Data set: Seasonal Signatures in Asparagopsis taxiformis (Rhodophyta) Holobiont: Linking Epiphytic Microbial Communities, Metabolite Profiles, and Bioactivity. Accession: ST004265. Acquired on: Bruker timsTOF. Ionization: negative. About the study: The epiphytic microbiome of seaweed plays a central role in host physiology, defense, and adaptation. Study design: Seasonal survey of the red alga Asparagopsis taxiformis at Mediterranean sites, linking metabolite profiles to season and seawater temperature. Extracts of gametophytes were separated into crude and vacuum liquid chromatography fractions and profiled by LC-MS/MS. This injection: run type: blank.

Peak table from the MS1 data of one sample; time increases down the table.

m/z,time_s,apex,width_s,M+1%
344.280,617,2.1e3,19,-
787.558,619,1.2e4,19,55
773.542,619,7.5e3,19,55
377.295,619,6.4e3,92,23
763.513,619,5.9e3,19,49
555.267,619,2.9e3,105,-
351.203,621,3.9e3,123,-
365.265,625,5.4e3,99,-
978.465,625,2.4e3,21,-
367.263,625,1.9e3,116,-
821.545,625,1.8e3,49,-
598.542,625,1.7e3,15,-
165.041,627,1.5e4,8,-
313.079,627,8.2e3,8,-
239.061,627,7.2e3,8,-
840.478,627,4.3e3,52,-
953.418,627,4.0e3,23,49
363.185,627,3.2e3,94,-
585.360,627,3.0e3,81,-
654.303,629,5.4e4,9,32
484.306,629,3.5e4,9,29
653.459,629,1.7e4,84,52
791.545,629,1.4e4,19,46
569.329,629,4.6e3,28,52
359.015,629,3.7e3,11,-
755.568,629,3.4e3,19,62
963.446,629,3.1e3,19,51
429.213,629,2.6e3,25,-
873.504,629,2.1e3,15,-
707.580,629,1.9e3,63,-
719.146,629,1.8e3,9,-
805.504,629,1.8e3,38,-
221.155,629,1.7e3,60,-
917.440,629,1.6e3,11,-
509.362,631,1.5e5,99,37
677.550,631,1.4e5,82,50
694.271,631,6.9e4,15,29
815.589,631,3.2e4,21,51
801.573,631,1.8e4,21,54
977.462,631,4.7e3,21,-
